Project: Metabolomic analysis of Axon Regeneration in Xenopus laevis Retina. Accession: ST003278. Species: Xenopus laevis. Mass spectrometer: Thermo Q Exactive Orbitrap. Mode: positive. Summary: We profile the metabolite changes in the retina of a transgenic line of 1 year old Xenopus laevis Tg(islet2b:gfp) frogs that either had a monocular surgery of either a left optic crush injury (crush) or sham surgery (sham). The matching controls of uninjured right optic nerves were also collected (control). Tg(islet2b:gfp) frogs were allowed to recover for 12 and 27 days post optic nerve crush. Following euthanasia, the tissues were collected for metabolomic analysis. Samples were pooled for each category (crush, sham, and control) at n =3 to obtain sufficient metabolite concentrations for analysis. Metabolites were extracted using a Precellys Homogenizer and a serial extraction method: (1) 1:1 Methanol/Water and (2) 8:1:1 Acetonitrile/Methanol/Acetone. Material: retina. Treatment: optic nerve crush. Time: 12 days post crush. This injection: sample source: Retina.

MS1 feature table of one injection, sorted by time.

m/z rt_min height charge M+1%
210.1270 4.36 8.4e4 - -
584.3445 4.36 8.2e4 - -
325.1537 4.36 8.0e4 - -
103.0586 4.37 1.5e5 - -
85.0401 4.39 7.1e4 - -
84.0578 4.41 7.0e5 - -
122.0964 4.41 4.2e5 - -
74.0606 4.43 5.7e5 - -
100.0759 4.43 8.4e4 - -
222.1694 4.44 5.6e5 1 12
104.0708 4.44 8.6e4 - -
130.1225 4.46 1.3e5 - -
170.1229 4.46 7.9e4 - -
521.3340 4.48 8.6e5 1 23
206.0770 4.48 7.9e5 1 9
184.0451 4.48 2.6e5 - -
150.0771 4.48 2.0e5 - -
226.0723 4.48 1.7e5 - -
154.0850 4.48 1.6e5 - -
183.0611 4.48 1.6e5 - -
166.0514 4.48 1.3e5 - -
477.3079 4.48 1.2e5 - -
109.0762 4.48 1.2e5 - -
207.0778 4.48 1.2e5 - -
768.5349 4.48 1.1e5 1 56
585.3731 4.48 1.1e5 - -
171.1124 4.48 1.1e5 - -
236.1295 4.48 1.0e5 - -
217.1654 4.48 1.0e5 - -
254.1400 4.48 9.8e4 - -
402.2324 4.48 9.7e4 - -
385.2727 4.48 9.1e4 - -
163.1226 4.48 8.7e4 - -
565.3602 4.48 8.4e4 - -
202.0557 4.48 8.3e4 - -
211.1302 4.48 8.2e4 - -
224.0875 4.48 8.2e4 - -
246.1231 4.48 7.9e4 - -
201.0272 4.48 7.5e4 - -
292.1233 4.48 7.4e4 - -
129.1021 4.50 9.5e5 1 7
101.0712 4.50 3.8e5 - -
124.0967 4.51 2.2e5 - -
181.0280 4.53 3.9e5 - -
222.0545 4.53 2.9e5 - -
168.1258 4.53 2.8e5 - -
188.0702 4.53 1.8e5 - -
150.0771 4.53 1.4e5 - -
176.0914 4.53 9.1e4 - -
208.1539 4.53 8.6e4 - -
123.0916 4.53 8.2e4 - -
279.0644 4.53 7.6e4 - -
208.1175 4.55 4.3e5 - -
139.0863 4.55 3.2e5 - -
168.1227 4.55 2.4e5 - -
134.0810 4.55 2.2e5 - -
160.0965 4.55 2.0e5 - -
169.1332 4.55 1.5e5 - -
164.0914 4.55 1.2e5 - -
171.1488 4.55 1.1e5 - -
529.3835 4.55 8.8e4 - -
150.1122 4.55 8.2e4 - -
190.1069 4.55 7.1e4 - -
178.1070 4.56 2.1e5 - -
238.1279 4.56 1.4e5 - -
153.0898 4.58 9.9e5 - -
485.3573 4.58 5.8e5 1 32
131.0814 4.58 4.1e5 - -
157.0969 4.58 2.8e5 - -
85.0765 4.58 2.7e5 - -
352.1815 4.58 2.6e5 - -
441.3312 4.58 2.2e5 - -
156.1129 4.58 1.1e5 - -
183.1619 4.58 8.6e4 - -
140.0946 4.58 8.5e4 - -
446.2584 4.58 8.0e4 - -
101.0824 4.58 7.7e4 - -
196.0035 4.60 1.0e6 - -
241.0490 4.60 9.0e5 1 10
278.0664 4.60 6.7e5 2 47
97.0763 4.60 6.6e5 - -
134.1174 4.60 4.4e5 - -
243.1824 4.60 3.4e5 - -
237.0299 4.60 2.9e5 - -
196.1441 4.60 2.5e5 - -
200.0226 4.60 2.3e5 - -
221.1693 4.60 1.7e5 - -
210.1695 4.60 1.6e5 - -
384.7711 4.60 1.5e5 - -
256.0244 4.60 1.4e5 - -
212.9855 4.60 1.4e5 - -
138.0911 4.60 1.1e5 - -
217.1042 4.60 8.8e4 - -
362.7580 4.60 8.6e4 - -
210.1384 4.60 8.2e4 - -
336.2735 4.60 7.1e4 - -
79.9902 4.62 8.4e5 - -
207.1124 4.62 5.2e5 - -
302.1954 4.62 2.8e5 1 17
554.9042 4.62 1.3e5 - -
